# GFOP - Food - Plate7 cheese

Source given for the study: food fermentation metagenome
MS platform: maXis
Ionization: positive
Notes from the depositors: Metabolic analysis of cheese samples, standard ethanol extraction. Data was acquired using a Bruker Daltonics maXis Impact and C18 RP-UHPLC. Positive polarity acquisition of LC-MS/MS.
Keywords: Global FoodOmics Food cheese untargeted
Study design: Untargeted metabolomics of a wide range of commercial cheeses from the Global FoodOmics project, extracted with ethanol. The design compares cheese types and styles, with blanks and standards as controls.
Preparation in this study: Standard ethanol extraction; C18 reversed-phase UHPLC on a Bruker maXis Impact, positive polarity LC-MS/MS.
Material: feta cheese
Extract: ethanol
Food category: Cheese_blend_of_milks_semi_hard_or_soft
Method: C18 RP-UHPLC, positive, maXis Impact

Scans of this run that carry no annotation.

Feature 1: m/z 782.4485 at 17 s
> 80.9482 98
> 135.0035 135
> 162.0523 83
> 196.8658 336
> 198.8635 307
> 200.8606 100
> 254.8255 730
> 256.8220 999
> 258.8197 510
> 260.8142 69
> 312.7831 160
> 314.7812 397
> 316.7804 206
> 365.1116 87
> 370.7446 244
> 372.7425 562
> 374.7391 324
> 376.7334 176
> 428.6996 103
> 430.7013 501
> 432.6972 510
> 434.6951 327
> 436.6928 76
> 486.6595 74
> 488.6572 300
> 490.6560 395
> 492.6559 193
> 494.6542 76
> 527.1600 79
> 546.6138 134
> 548.6159 223
> 550.6093 198
> 606.5734 109
> 608.5729 96
> 666.5360 74
> 780.4526 68

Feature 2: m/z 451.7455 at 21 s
> 84.0462 86
> 86.0979 281
> 102.0564 130
> 112.0884 148
> 129.1039 102
> 130.0516 120
> 136.0413 96
> 148.0627 185
> 157.1109 240
> 164.0369 79
> 174.1370 70
> 185.0578 152
> 203.0692 134
> 226.0865 63
> 228.0533 156
> 229.1519 69
> 233.1355 130
> 242.1423 106
> 245.0802 145
> 256.1385 100
> 262.1070 132
> 268.1808 203
> 285.2076 133
> 298.6840 303
> 299.1848 123
> 307.1974 999
> 307.6983 353
> 308.1977 78
> 354.2301 84
> 378.7102 119
> 382.2250 70
> 386.2568 166
> 397.2282 65
> 414.2525 300
> 415.2550 67
> 451.7448 81

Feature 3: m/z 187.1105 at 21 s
> 70.0672 385
> 116.0719 999
> 117.0762 67
> 142.1235 106

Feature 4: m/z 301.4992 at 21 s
> 70.0671 292
> 84.0464 683
> 84.0826 333
> 85.0301 293
> 86.0973 735
> 102.0568 456
> 112.0885 871
> 115.0889 167
> 121.0663 247
> 129.1042 635
> 130.0512 640
> 136.0404 765
> 136.0775 166
> 139.0894 144
> 140.0838 308
> 148.0631 162
> 152.1448 144
> 157.1109 999
> 163.1422 126
> 166.0761 217
> 174.1369 589
> 183.1155 129
> 185.0608 139
> 191.1215 159
> 205.1024 172
> 208.1478 202
> 220.1442 124
> 233.1346 206
> 240.1355 155
> 250.1668 115
> 251.1547 147
> 268.1815 510
> 283.1898 122
> 285.2083 365
> 295.1824 128
> 298.6847 306

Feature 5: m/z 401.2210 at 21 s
> 70.0680 87
> 72.0825 170
> 84.0453 91
> 84.0817 58
> 102.0557 57
> 110.0716 51
> 112.0908 51
> 115.0876 59
> 129.1040 477
> 130.0527 110
> 130.0883 110
> 136.0408 101
> 147.1139 298
> 148.0655 112
> 157.0992 61
> 171.1518 191
> 199.1501 63
> 209.1085 41
> 226.1315 120
> 226.1582 110
> 239.1521 161
> 244.1694 999
> 245.1160 40
> 245.1724 208
> 342.2299 49
> 353.2005 62
> 355.2513 87
> 370.2097 41

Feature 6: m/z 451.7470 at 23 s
> 84.0458 127
> 84.0835 110
> 86.0982 270
> 102.0565 152
> 112.0886 296
> 129.1047 123
> 130.0517 121
> 136.0411 121
> 148.0632 223
> 157.1102 248
> 164.0368 109
> 182.0487 110
> 185.0575 166
> 203.0706 147
> 220.1471 113
> 228.0529 109
> 229.1531 148
> 242.1415 159
> 245.0828 209
> 256.1383 195
> 262.1079 143
> 268.1823 278
> 288.2088 136
> 290.1719 125
> 298.6850 350
> 299.1811 110
> 307.1994 999
> 307.6982 372
> 332.1735 343
> 337.1845 110
> 341.1452 173
> 355.1944 130
> 382.2263 151
> 386.2607 181
> 414.2516 393
> 451.7491 110

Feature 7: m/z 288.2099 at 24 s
> 70.0678 462
> 86.0991 53
> 98.0625 98
> 110.0733 145
> 112.0893 398
> 116.0732 118
> 130.1013 117
> 132.1057 49
> 140.0837 74
> 141.1064 40
> 157.1096 62
> 158.0951 143
> 166.1251 126
> 175.1228 999
> 176.1240 123
> 183.1524 64
> 208.1498 72
> 212.1336 197
> 225.1765 104
> 228.1761 160
> 229.1604 320
> 231.1286 76
> 254.1580 88
> 271.1833 452
> 272.1867 63
> 288.2097 626

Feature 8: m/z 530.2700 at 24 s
> 72.0840 175
> 84.0464 472
> 102.0574 888
> 110.0748 96
> 112.0885 122
> 130.0524 481
> 148.0639 999
> 167.0846 94
> 171.1530 745
> 186.0938 95
> 195.0812 93
> 199.1490 192
> 213.0917 146
> 226.1353 154
> 231.1037 104
> 231.1288 97
> 239.1564 102
> 241.0872 636
> 254.1315 111
> 259.0980 587
> 260.1013 125
> 277.1082 139
> 300.1393 100
> 305.1843 200
> 327.6949 220
> 338.2254 91
> 355.2531 341
> 359.2210 103
> 439.2106 99
> 441.3052 136
> 452.2712 97
> 456.2446 112
> 469.2962 370
> 470.2995 106
> 512.3425 382
> 513.3464 112

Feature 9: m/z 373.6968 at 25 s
> 84.0461 224
> 84.0830 416
> 86.0984 999
> 87.0570 154
> 102.0568 240
> 110.0731 287
> 129.1046 601
> 130.0529 394
> 136.0428 628
> 141.1063 214
> 148.0636 586
> 155.1218 138
> 157.0643 146
> 164.0378 392
> 181.0656 134
> 182.0489 358
> 183.1166 543
> 185.0600 869
> 198.1282 188
> 199.0752 201
> 200.1447 309
> 203.0709 835
> 211.1117 194
> 215.1457 159
> 226.0879 168
> 228.0547 855
> 228.1395 184
> 231.1290 230
> 240.1400 425
> 244.0988 206
> 245.0812 621
> 257.1679 139
> 262.1096 678
> 327.1739 173
> 354.1834 170
> 355.1713 263

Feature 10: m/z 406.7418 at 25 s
> 70.0675 341
> 84.0463 89
> 84.0829 90
> 86.0983 107
> 101.0726 72
> 110.0736 866
> 112.0890 148
> 129.1048 221
> 155.0959 143
> 157.1109 116
> 162.1053 76
> 176.1224 109
> 183.1529 232
> 195.1169 70
> 221.1442 67
> 226.1602 115
> 227.1070 72
> 231.1287 999
> 232.1309 159
> 237.1394 125
> 238.1698 170
> 245.1183 150
> 246.1688 315
> 251.1613 274
> 253.1790 70
> 254.1671 205
> 260.1663 69
> 266.1302 113
> 271.1938 209
> 294.6961 74
> 308.6931 103
> 335.2257 141
> 351.2406 81
> 364.2535 63
> 365.2369 167
> 382.2646 173

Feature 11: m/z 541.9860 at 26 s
> 70.0674 86
> 110.0735 237
> 129.1042 61
> 155.0957 67
> 157.1039 73
> 183.1526 65
> 185.0962 55
> 226.1610 40
> 227.1067 50
> 231.1291 303
> 238.1703 46
> 245.1183 999
> 246.1211 114
> 246.1688 77
> 251.1613 117
> 254.1657 51
> 266.1302 87
> 271.1926 61
> 308.6947 65
> 323.1541 42
> 332.1532 107
> 351.2405 75
> 365.2367 82
> 382.2641 84
> 422.2737 66
> 460.9487 44
> 474.3045 46
> 488.8130 137
> 489.3112 79
> 491.3314 149
> 492.3323 43
> 519.3265 265
> 520.3286 80
> 541.9869 95

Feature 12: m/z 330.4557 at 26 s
> 70.0667 136
> 84.0833 109
> 86.0990 148
> 110.0736 999
> 111.0749 68
> 112.0897 108
> 113.0747 46
> 115.0894 78
> 129.1051 144
> 138.0693 43
> 140.0821 47
> 149.0602 42
> 157.1111 98
> 157.1362 48
> 166.0635 70
> 175.1226 56
> 178.1384 71
> 185.1075 106
> 194.1309 44
> 195.1186 56
> 208.1481 43
> 209.1452 41
> 231.1278 174
> 234.1313 44
> 237.1421 59
> 239.1570 47
> 251.1577 51
> 254.1672 112
> 268.1842 73
> 271.1927 109
> 272.1413 102

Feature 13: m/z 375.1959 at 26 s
> 70.0674 135
> 84.0466 104
> 84.0826 216
> 86.0987 745
> 87.0568 116
> 110.0736 697
> 116.0727 291
> 129.1051 251
> 130.0522 227
> 136.0423 540
> 138.0950 111
> 141.1050 217
> 148.0632 443
> 155.1221 142
> 164.0376 316
> 176.1211 97
> 182.0484 266
> 183.1165 551
> 183.1539 133
> 185.0593 695
> 194.0861 97
> 199.0750 132
> 200.1436 208
> 203.0704 737
> 210.0435 97
> 211.1119 206
> 228.0556 999
> 228.1378 174
> 231.1304 472
> 240.1388 100
> 244.0991 135
> 245.0816 560
> 246.1673 129
> 262.1099 567
> 271.1938 101
> 372.1957 99

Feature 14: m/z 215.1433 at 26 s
> 70.0673 217
> 72.0832 264
> 116.0729 999
> 117.0759 88

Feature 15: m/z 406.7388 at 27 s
> 70.0671 381
> 84.0460 110
> 84.0825 80
> 86.0977 122
> 110.0728 866
> 111.0758 64
> 112.0882 150
> 115.0882 68
> 129.1035 225
> 143.1198 66
> 155.0948 138
> 157.1099 113
> 162.1052 75
> 176.1210 106
> 183.1516 219
> 195.1148 82
> 209.1422 69
> 221.1413 70
> 226.1587 126
> 227.1054 70
> 231.1270 999
> 232.1292 137
> 237.1379 125
> 238.1677 158
> 245.1162 131
> 246.1672 311
> 251.1592 253
> 254.1639 177
> 266.1286 121
> 271.1909 187
> 294.6940 78
> 308.6906 92
> 335.2247 157
> 351.2385 83
> 365.2341 157
> 382.2619 182

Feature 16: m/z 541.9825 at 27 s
> 70.0670 96
> 110.0727 238
> 129.1035 76
> 155.0952 81
> 157.1028 87
> 183.1515 73
> 185.0946 58
> 186.0899 46
> 227.1060 58
> 231.1272 346
> 232.1305 49
> 245.1165 999
> 246.1201 130
> 246.1676 88
> 251.1597 116
> 254.1642 69
> 266.1285 96
> 271.1905 60
> 294.6945 43
> 308.6918 66
> 332.1503 94
> 351.2372 72
> 365.2350 80
> 382.2616 80
> 422.2694 46
> 460.9453 42
> 474.3017 60
> 483.8134 42
> 488.8083 134
> 489.3075 77
> 491.3277 150
> 501.3118 41
> 519.3224 245
> 520.3238 72
> 541.9828 69

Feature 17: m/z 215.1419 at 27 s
> 70.0668 185
> 72.0828 621
> 110.0729 41
> 116.0726 999
> 117.0760 48

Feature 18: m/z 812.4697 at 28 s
> 157.1098 13
> 231.1270 15
> 245.1158 87
> 254.1638 20
> 266.1295 16
> 322.1925 29
> 332.1497 29
> 382.2599 19
> 488.8076 36
> 489.3062 17
> 491.3289 13
> 497.8170 13
> 519.3246 49
> 520.3258 19
> 561.8458 23
> 562.3428 22
> 590.3556 26
> 632.9046 20
> 633.4004 19
> 646.8989 65
> 647.3997 41
> 647.9009 27
> 667.4155 15
> 681.4061 43
> 681.9094 34
> 682.4122 22
> 690.4155 130
> 690.9151 92
> 691.4156 42
> 729.4609 17
> 767.3809 29
> 803.4633 30
> 803.9611 40
> 804.4633 27
> 804.9620 21
> 812.4682 999

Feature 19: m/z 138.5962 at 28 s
> 70.0672 274
> 77.0391 123
> 91.0551 284
> 93.0733 40
> 95.0516 175
> 96.0529 58
> 102.0475 93
> 103.0561 999
> 104.0596 49
> 105.0461 370
> 106.0477 44
> 118.0659 171
> 119.0734 148
> 120.0818 682
> 121.0850 74
> 130.0674 243
> 131.0719 40

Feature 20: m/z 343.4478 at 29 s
> 70.0666 168
> 84.0461 86
> 84.0821 297
> 86.0973 96
> 101.0724 44
> 110.0723 999
> 111.0754 52
> 129.1031 225
> 130.0513 91
> 136.0762 47
> 138.0663 42
> 152.1446 57
> 155.0938 92
> 156.0796 48
> 166.0621 46
> 176.1197 139
> 183.1509 181
> 221.1419 102
> 227.1055 40
> 231.1261 889
> 232.1288 111
> 235.1207 109
> 238.1674 65
> 249.1369 162
> 266.1281 108
> 266.1631 86
> 323.1488 45
> 330.1966 67

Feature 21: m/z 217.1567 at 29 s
> 70.0666 200
> 72.0821 999
> 85.0281 44
> 116.0715 859
> 117.0754 76
> 118.0848 73

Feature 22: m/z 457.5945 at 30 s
> 70.0673 151
> 84.0822 177
> 110.0723 554
> 129.1033 230
> 130.0512 40
> 147.0780 87
> 147.1140 62
> 155.0950 95
> 156.0780 58
> 166.0614 46
> 176.1184 71
> 183.1506 146
> 185.1679 48
> 186.0873 48
> 186.1268 42
> 211.1451 59
> 221.1443 73
> 227.1054 102
> 231.1263 999
> 232.1282 146
> 235.1219 76
> 238.1676 71
> 244.1307 189
> 244.1670 276
> 245.1150 415
> 246.1190 44
> 248.1530 45
> 249.1374 113
> 266.1272 138
> 266.1638 212
> 323.1509 45
> 436.2361 47

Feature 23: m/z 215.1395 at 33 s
> 70.0661 318
> 72.0826 185
> 116.0715 999
> 117.0757 84
> 120.0790 55

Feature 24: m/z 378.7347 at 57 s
> 70.0667 68
> 72.0818 74
> 84.0821 75
> 129.1015 999
> 130.1049 69
> 148.0621 41
> 183.1510 78
> 226.1538 125
> 228.1704 62
> 256.1692 47
> 276.1559 243
> 277.1554 40
> 300.6859 80
> 325.2285 101
> 375.2271 65

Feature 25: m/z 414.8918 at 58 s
> 70.0665 139
> 110.0710 999
> 111.0741 73
> 129.1020 83
> 155.0923 63
> 183.1493 118
> 227.1020 63
> 231.1237 212
> 235.1191 178
> 245.1130 163
> 266.1227 77
> 302.1956 40
> 330.1924 106

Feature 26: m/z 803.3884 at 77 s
> 241.1290 25
> 269.1263 26
> 644.0089 31
> 690.3069 47
> 786.3707 41
> 803.3903 999

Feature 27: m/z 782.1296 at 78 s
> 144.0804 999
> 145.0824 93
> 161.1074 264
> 622.0283 235
> 623.0322 40

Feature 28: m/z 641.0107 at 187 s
> 110.0701 47
> 133.0611 60
> 213.0869 153
> 227.1025 49
> 230.1126 999
> 231.1169 87
> 476.7856 75
> 490.7776 91
> 499.2907 62
> 519.3131 90
> 554.8092 64
> 555.3127 52
> 583.3204 91
> 583.8183 85
> 625.8630 49
> 626.3676 42

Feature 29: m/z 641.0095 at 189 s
> 70.0658 70
> 72.0807 46
> 129.1003 56
> 133.0571 62
> 213.0852 109
> 227.1021 69
> 230.1127 999
> 231.1158 96
> 281.1987 42
> 299.2085 42
> 326.1708 51
> 455.9206 65
> 476.7776 65
> 490.7676 47
> 491.3079 58
> 519.3125 48
> 554.8164 72
> 583.3213 109
> 583.8206 67
> 622.0282 51
> 625.8718 61
> 626.3607 63

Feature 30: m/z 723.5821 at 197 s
> 129.1014 142
> 133.0302 70
> 141.0989 72
> 143.1173 999
> 144.1189 80
> 150.0574 420
> 171.1115 355
> 172.1169 66
> 173.0914 65
> 181.0981 44
> 199.1059 136
> 221.0937 229
> 244.0941 42
> 252.1325 88
> 270.1436 66
> 297.1903 85
> 322.1435 45
> 419.1929 217
> 547.2507 57

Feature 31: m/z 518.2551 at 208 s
> 70.0651 123
> 127.0855 91
> 136.0743 81
> 142.0851 204
> 157.0954 87
> 169.0949 52
> 185.0909 64
> 187.1061 999
> 188.1095 112
> 189.0861 77
> 215.1004 51
> 217.0804 109
> 269.1219 64
> 275.1469 51
> 303.1518 78
> 356.1536 155
> 359.6951 104
> 360.1951 46
> 373.1800 80
> 373.6916 50
> 411.2081 411
> 411.7101 219
> 412.2108 55
> 453.2071 77
> 470.2318 84
> 508.2809 66

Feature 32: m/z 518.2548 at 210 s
> 86.0975 130
> 102.0566 47
> 110.0691 66
> 120.0794 86
> 127.0863 167
> 129.1023 64
> 136.0739 999
> 137.0773 141
> 142.0840 94
> 155.0813 214
> 157.0995 63
> 182.0818 124
> 183.1113 56
> 185.0892 55
> 187.1059 461
> 193.0970 49
> 217.1153 54
> 231.0924 57
> 239.0985 193
> 249.1569 438
> 250.1563 110
> 277.1547 84
> 278.1509 107
> 302.1491 63
> 303.1531 101
> 314.1267 46
> 356.1512 48
> 359.6951 87
> 373.1805 47
> 385.1836 56
> 403.1945 75
> 411.2101 196
> 411.7108 94
> 437.2412 76
> 470.2434 45
> 508.2922 51

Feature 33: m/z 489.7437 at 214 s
> 70.0656 94
> 112.0859 44
> 115.0853 46
> 127.0852 100
> 136.0742 99
> 142.0844 231
> 157.0957 91
> 169.0954 61
> 185.0900 62
> 187.1057 999
> 188.1086 98
> 189.0852 91
> 215.1002 50
> 217.0794 100
> 251.1116 41
> 269.1221 69
> 275.1469 52
> 295.1621 48
> 326.1558 51
> 356.1529 121
> 373.1797 79
> 382.6969 470
> 383.1978 226
> 383.6989 57
> 434.2365 74
> 451.2615 77
> 453.2056 67
> 470.2318 60

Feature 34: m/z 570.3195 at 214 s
> 115.0853 62
> 169.0954 49
> 186.1218 269
> 198.1218 167
> 214.1166 52
> 226.1162 512
> 227.1189 67
> 242.1474 169
> 243.1320 162
> 260.1579 193
> 340.1833 165
> 357.2101 999
> 358.2133 215

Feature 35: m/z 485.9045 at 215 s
> 70.0655 126
> 72.0812 43
> 112.0860 48
> 115.0858 44
> 127.0855 118
> 136.0743 124
> 142.0845 250
> 157.0962 101
> 169.0952 54
> 185.0906 71
> 187.1057 999
> 188.1088 68
> 189.0852 114
> 217.0797 123
> 251.1115 41
> 269.1210 80
> 275.1469 55
> 295.1624 58
> 321.1516 44
> 326.1555 56
> 356.1530 140
> 373.1790 83
> 382.6971 414
> 383.1977 111
> 434.2354 92
> 451.2619 90
> 453.2051 72
> 470.2315 68

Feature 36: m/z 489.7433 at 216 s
> 70.0651 138
> 72.0810 42
> 112.0856 48
> 115.0850 49
> 127.0851 106
> 136.0742 124
> 142.0844 248
> 157.0960 108
> 169.0953 55
> 185.0900 71
> 187.1056 999
> 188.1087 105
> 189.0852 117
> 199.0692 43
> 215.1003 47
> 217.0794 123
> 226.0799 76
> 244.0898 101
> 251.1105 51
> 269.1216 72
> 275.1469 54
> 294.1422 49
> 295.1614 56
> 321.1530 42
> 326.1547 48
> 356.1532 126
> 373.1794 86
> 382.6969 367
> 383.1984 185
> 383.7003 42
> 434.2361 82
> 451.2622 81
> 453.2047 77
> 470.2317 67

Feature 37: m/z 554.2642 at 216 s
> 70.0658 41
> 86.0958 61
> 183.1123 40
> 199.0688 48
> 213.0848 111
> 217.0795 87
> 227.0635 66
> 230.1108 999
> 231.1139 112
> 245.0740 160
> 343.1948 58
> 382.6970 89
> 383.1992 45

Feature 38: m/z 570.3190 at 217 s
> 70.0651 56
> 115.0847 70
> 141.0998 40
> 169.0969 51
> 186.1215 255
> 198.1211 182
> 214.1164 58
> 226.1159 504
> 227.1192 57
> 242.1476 167
> 243.1316 209
> 244.1297 58
> 260.1579 188
> 340.1840 161
> 357.2099 999
> 358.2134 180
> 486.2619 49

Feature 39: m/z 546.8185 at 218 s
> 70.0654 48
> 129.1003 101
> 130.0484 57
> 147.0745 369
> 187.0702 54
> 188.1009 53
> 200.1384 49
> 216.0948 155
> 226.1526 302
> 227.0987 97
> 244.1255 999
> 245.1309 87
> 301.1136 56
> 325.2220 114
> 353.2124 41
> 422.2671 51
> 438.3039 84
> 540.3060 115

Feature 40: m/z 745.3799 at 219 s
> 120.0796 84
> 155.0795 137
> 183.1473 178
> 230.1108 999
> 231.1123 130
> 240.0931 46
> 240.1675 198
> 256.1263 58
> 268.1624 92
> 288.1313 90
> 306.1412 48
> 317.1822 57
> 341.2142 153
> 369.2095 112
> 403.1939 110
> 440.2471 46
> 470.2734 51
> 488.2817 401
> 489.2828 115
> 497.2658 107
> 498.2656 131
> 516.2761 415
> 517.2787 108
> 745.3785 491
